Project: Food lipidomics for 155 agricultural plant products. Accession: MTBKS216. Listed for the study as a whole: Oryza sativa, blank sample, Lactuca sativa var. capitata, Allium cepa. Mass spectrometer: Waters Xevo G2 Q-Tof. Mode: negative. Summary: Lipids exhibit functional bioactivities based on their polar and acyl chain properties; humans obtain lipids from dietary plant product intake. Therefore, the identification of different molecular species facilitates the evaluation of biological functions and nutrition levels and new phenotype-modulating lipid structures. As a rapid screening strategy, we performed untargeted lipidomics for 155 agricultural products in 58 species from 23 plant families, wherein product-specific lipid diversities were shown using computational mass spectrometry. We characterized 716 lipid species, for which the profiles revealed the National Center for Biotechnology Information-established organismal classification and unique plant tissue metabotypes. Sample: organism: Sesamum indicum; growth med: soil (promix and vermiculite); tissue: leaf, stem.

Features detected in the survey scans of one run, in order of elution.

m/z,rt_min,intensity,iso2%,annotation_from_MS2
623.201,0.25,3.9e4,8,
621.185,0.25,9.4e3,-,
639.163,0.25,7.8e3,9,C28H31O17-
607.207,0.25,2.4e3,-,
475.091,0.25,1.3e3,-,
619.165,0.25,8.8e2,-,
638.222,0.25,7.5e2,-,
477.106,0.27,6.0e4,4,Nepitrin; C22H22O12 [M-H]-
173.010,0.27,2.2e4,-,
142.999,0.27,1.3e4,-,
112.988,0.27,6.5e3,-,
461.111,0.27,5.2e3,-,
591.211,0.27,3.6e3,-,
653.211,0.27,2.5e3,-,
615.231,0.27,1.6e3,-,
443.156,0.27,1.6e3,-,
665.213,0.27,1.4e3,-,
257.069,0.27,1.3e3,-,
158.976,0.27,9.7e2,-,
561.197,0.27,7.8e2,-,
711.400,0.31,6.7e3,15,
315.053,0.33,2.1e3,-,
100.934,0.33,1.0e3,-,
329.066,0.33,8.7e2,-,
955.220,0.33,7.6e2,-,
206.117,0.35,1.9e3,-,
178.842,0.35,1.8e3,-,
176.843,0.35,1.5e3,-,
180.843,0.35,9.5e2,-,
299.056,0.36,1.6e3,-,
191.021,0.36,7.4e2,-,
695.403,0.37,1.9e3,-,
190.928,0.40,9.5e2,-,
343.082,0.40,8.4e2,-,
180.924,0.41,7.5e2,-,
313.073,0.42,8.7e2,-,
299.054,0.45,9.1e2,-,
191.022,0.49,7.4e2,-,
219.846,0.57,1.0e3,-,
176.844,0.58,1.2e3,-,
477.106,0.66,1.1e3,-,
477.107,0.72,1.0e3,-,
180.840,0.72,7.3e2,-,
219.845,0.75,7.4e2,-,
176.846,0.79,8.6e2,-,
219.844,0.81,7.6e2,-,
485.328,0.86,2.5e3,-,
178.843,0.89,1.7e3,-,
176.843,0.93,1.3e3,-,
533.357,0.94,8.8e2,-,
180.842,0.95,9.2e2,-,
100.933,1.02,8.2e2,-,
533.348,1.03,1.2e3,-,
487.344,1.03,1.3e4,-,C30H47O5-
533.356,1.04,1.1e3,-,
180.839,1.05,8.1e2,-,
191.023,1.06,8.9e2,-,
489.350,1.06,8.3e2,-,
612.214,1.09,7.9e2,-,
219.845,1.20,8.7e2,-,
487.345,1.27,2.2e3,-,
311.170,1.29,8.8e2,-,
100.931,1.31,8.8e2,-,
178.842,1.31,2.0e3,-,
221.842,1.31,1.0e3,-,
663.390,1.35,1.3e3,13,
180.840,1.37,8.5e2,-,
633.381,1.38,1.2e3,-,
176.845,1.38,1.1e3,-,
219.846,1.43,9.5e2,-,
221.842,1.43,8.0e2,-,
471.348,1.51,1.8e3,-,
559.313,1.52,1.3e3,-,
325.184,1.55,1.2e3,-,
469.331,1.57,1.2e3,-,
219.849,1.60,8.5e2,-,
197.806,1.60,7.6e2,-,
219.846,1.61,1.1e3,-,
559.316,1.62,8.3e2,-,
632.192,1.70,9.1e2,-,
178.842,1.71,1.8e3,-,
191.020,1.73,9.9e2,-,
471.349,1.74,2.9e4,7,
943.704,1.74,2.0e3,24,
517.355,1.76,1.4e3,-,
965.687,1.76,8.5e2,-,
180.840,1.76,8.1e2,-,
339.198,1.77,1.4e3,-,
485.283,1.81,1.3e4,4,
219.845,1.85,9.4e2,-,
221.843,1.85,7.8e2,-,
180.841,1.89,8.8e2,-,
100.934,1.91,1.1e3,-,
219.844,1.91,8.8e2,-,
540.337,1.91,8.1e2,-,
452.280,1.94,1.2e3,-,
180.840,1.94,7.6e2,-,
219.844,2.00,7.8e2,-,
658.416,2.05,1.2e3,-,
158.977,2.05,9.2e2,-,
